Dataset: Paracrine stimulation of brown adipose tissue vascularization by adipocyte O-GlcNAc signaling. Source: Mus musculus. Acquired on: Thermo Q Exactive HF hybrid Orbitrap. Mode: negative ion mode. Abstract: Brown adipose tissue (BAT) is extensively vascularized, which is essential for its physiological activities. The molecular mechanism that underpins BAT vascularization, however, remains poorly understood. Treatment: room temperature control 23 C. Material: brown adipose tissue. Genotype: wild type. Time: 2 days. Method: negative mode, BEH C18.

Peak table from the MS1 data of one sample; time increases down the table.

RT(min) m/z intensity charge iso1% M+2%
9.90 325.6109 6.9e4 - - -
9.90 82.3113 5.8e4 - - -
9.90 229.1960 5.7e4 - - -
9.90 328.2006 4.0e4 - - -
9.90 568.3256 3.6e4 - - -
9.90 790.5335 3.4e4 - - -
9.90 532.2986 3.2e4 - - -
9.90 249.1859 3.2e4 - - -
9.90 144.9648 3.0e4 - - -
9.90 119.0350 2.5e4 - - -
9.91 113.0714 1.2e5 - - -
9.91 302.9845 1.2e5 - - -
9.91 947.6141 7.6e4 - - -
9.91 890.5566 5.7e4 1 52 -
9.91 484.3095 4.5e4 - - -
9.91 427.1579 3.4e4 - - -
9.91 215.0098 2.4e4 - - -
9.92 520.2647 2.6e5 - - -
9.92 659.5083 9.4e4 1 35 -
9.92 610.3378 8.7e4 - - -
9.92 256.2361 3.1e4 - - -
9.92 225.0615 2.7e4 - - -
9.93 489.2768 2.0e5 - - -
9.93 412.2100 6.1e4 - - -
9.94 354.3015 1.0e5 - - -
9.94 631.4746 9.2e4 - - -
9.94 173.0819 2.3e4 - - -
9.95 439.2074 2.8e5 - - -
9.95 301.7797 2.0e5 - - -
9.95 304.6962 1.9e5 - - -
9.95 388.2103 9.1e4 - - -
9.95 129.9758 4.2e4 - - -
9.95 814.5028 4.1e4 - - -
9.96 339.2090 3.1e5 - - -
9.96 635.5083 1.8e5 - - -
9.96 349.2384 1.7e5 - - -
9.96 76.0611 1.4e5 - - -
9.96 412.2888 1.4e5 - - -
9.96 649.5241 5.9e4 - - -
9.96 448.2827 5.5e4 - - -
9.96 137.0357 3.0e4 - - -
9.97 303.5930 2.3e5 - - -
9.97 141.5887 1.2e5 - - -
9.97 241.2170 1.0e5 - - -
9.97 181.0718 6.7e4 - - -
9.98 506.3243 2.3e5 - - -
9.98 440.3377 2.2e5 - - -
9.98 598.3362 2.0e5 - - -
9.98 190.1085 1.6e5 - - -
9.98 395.2625 9.6e4 - - -
9.98 215.0925 7.7e4 - - -
9.98 702.3234 6.0e4 - - -
9.99 280.5187 1.2e5 - - -
9.99 277.9556 9.1e4 - - -
9.99 278.2209 7.0e4 - - -
9.99 168.9894 6.3e4 - - -
9.99 451.2829 6.2e4 - - -
9.99 367.2312 5.8e4 - - -
10.00 788.5262 2.9e5 1 50 -
10.00 280.2217 2.3e5 - - -
10.00 714.5097 1.8e5 1 38 -
10.00 633.5112 1.8e5 - - -
10.00 128.0354 1.6e5 - - -
10.00 280.8434 1.5e5 - - -
10.00 614.2700 1.3e5 - - -
10.00 161.0457 1.3e5 - - -
10.00 379.1580 1.3e5 - - -
10.00 206.9701 1.2e5 - - -
10.00 96.9696 9.5e4 - - -
10.00 70.3111 9.4e4 - - -
10.00 581.4546 7.8e4 - - -
10.00 269.1308 7.8e4 - - -
10.00 81.2975 7.6e4 - - -
10.00 208.2473 7.6e4 - - -
10.00 381.2466 6.2e4 - - -
10.00 201.1133 6.1e4 - - -
10.00 221.1545 5.6e4 - - -
10.00 112.9716 5.5e4 - - -
10.00 142.0510 4.9e4 - - -
10.01 375.2305 2.5e5 - - -
10.01 302.9845 2.3e5 - - -
10.01 353.2152 2.2e5 - - -
10.01 315.2093 2.1e5 - - -
10.01 293.1794 1.8e5 - - -
10.01 415.2078 1.7e5 - - -
10.01 277.9519 1.5e5 - - -
10.01 389.2461 1.5e5 - - -
10.01 771.5213 1.2e5 - - -
10.01 379.2695 9.8e4 - - -
10.01 116.0717 9.2e4 - - -
10.01 77.7935 7.5e4 - - -
10.01 294.1788 7.4e4 - - -
10.01 337.2747 7.4e4 - - -
10.01 322.1142 7.1e4 - - -
10.01 180.0336 7.0e4 - - -
10.01 84.8015 5.8e4 - - -
10.01 236.1053 4.8e4 - - -
10.01 117.0194 3.9e4 - - -
10.01 500.3374 2.5e5 1 27 -
10.01 166.0228 2.0e5 - - -
10.01 421.2263 1.9e5 - - -
10.01 564.2766 1.6e5 - - -
10.01 773.5375 1.4e5 - - -
10.01 367.2852 1.3e5 - - -
10.01 380.3171 1.3e5 - - -
10.01 611.5090 9.5e4 - - -
10.01 338.1971 8.8e4 - - -
10.01 769.5061 7.9e4 - - -
10.01 227.2016 6.1e4 - - -
10.01 133.9918 5.8e4 - - -
10.01 247.9788 5.4e4 - - -
10.01 152.9958 4.1e4 - - -
10.02 459.2935 1.5e5 1 28 -
10.02 489.2978 1.4e5 - - -
10.02 735.2968 1.1e5 - - -
10.02 369.2408 3.8e4 - - -
10.03 870.5514 1.1e5 - - -
10.03 130.9442 6.9e4 - - -
10.03 624.3534 5.2e4 - - -
10.03 483.1951 3.5e4 - - -
10.03 227.1288 2.4e4 - - -
10.03 110.0248 1.9e4 - - -
10.04 325.2747 2.1e5 - - -
10.04 368.3169 1.1e5 - - -
10.04 421.2722 9.9e4 - - -
10.04 466.2931 6.4e4 - - -
10.04 447.3071 5.5e4 - - -
10.04 171.1028 4.3e4 - - -
10.04 111.0200 3.7e4 - - -
10.04 179.0562 3.2e4 - - -
10.04 173.0819 3.2e4 - - -
10.04 137.0357 2.8e4 - - -
10.04 407.1873 2.8e4 - - -
10.04 790.5400 2.1e4 - - -
10.04 792.5340 2.0e4 - - -
10.04 872.5576 1.8e4 - - -
10.04 215.1651 1.7e4 - - -
10.06 592.3230 8.2e4 - - -
10.06 355.3217 4.1e4 - - -
10.06 414.3223 1.6e4 - - -
10.07 82.3136 2.5e5 - - -
10.07 365.2251 1.2e5 - - -
10.07 465.2231 1.1e5 1 27 -
10.07 82.3143 7.4e4 - - -
10.07 82.5644 5.9e4 - - -
10.07 661.5241 5.7e4 1 57 -
10.07 414.2260 5.7e4 1 23 -
10.07 776.5265 3.8e4 1 50 -
10.07 464.3140 3.4e4 - - -
10.07 681.4889 3.2e4 - - -
10.07 144.0667 3.2e4 - - -
10.07 469.3105 2.5e4 - - -
10.07 533.2101 2.3e4 - - -
10.07 173.1019 2.1e4 - - -
10.07 760.4958 2.0e4 - - -
10.07 387.2071 1.7e4 - - -
10.07 738.5090 1.7e4 - - -
10.07 939.5403 1.5e4 - - -
10.07 448.9960 1.5e4 - - -
10.07 119.9470 1.4e4 - - -
10.07 243.1963 1.3e4 - - -
10.07 275.2017 1.2e4 - - -
10.08 109.0726 1.6e5 - - -
10.08 572.2584 1.3e5 1 26 -
10.08 328.8436 4.5e4 - - -
10.08 109.0738 4.3e4 - - -
10.08 335.2202 4.2e4 - - -
10.08 112.0517 4.0e4 - - -
10.08 640.2471 3.8e4 - - -
10.08 521.2599 3.7e4 - - -
10.08 494.2416 3.6e4 - - -
10.08 341.2481 3.5e4 - - -
10.08 508.3040 3.3e4 - - -
10.08 447.2962 2.6e4 - - -
10.08 119.0350 2.1e4 - - -
10.08 150.0020 2.0e4 - - -
10.08 171.0776 1.9e4 - - -
10.08 187.1340 1.8e4 - - -
10.08 429.1738 1.7e4 - - -
10.09 592.3620 1.7e5 1 25 -
10.09 450.3152 3.1e4 - - -
10.09 233.1029 3.0e4 - - -
10.09 419.3014 2.4e4 - - -
10.09 148.0439 1.5e4 - - -
10.09 361.1634 1.4e4 - - -
10.10 554.3467 1.6e5 1 32 -
10.10 537.3188 4.5e4 - - -
10.10 428.3170 2.4e4 - - -
10.10 622.3354 2.1e4 - - -
10.10 550.3136 1.9e4 - - -
10.10 439.2829 1.2e4 - - -
10.11 375.2751 1.5e5 1 21 -
10.11 370.2962 1.0e5 1 18 -
10.11 504.3087 6.3e4 1 29 -
10.11 157.0119 5.2e4 - - -
10.11 364.2105 3.9e4 - - -
10.11 403.2642 3.1e4 - - -
10.11 146.9661 2.4e4 - - -
10.11 159.1028 1.8e4 - - -
10.11 238.9316 1.4e4 - - -
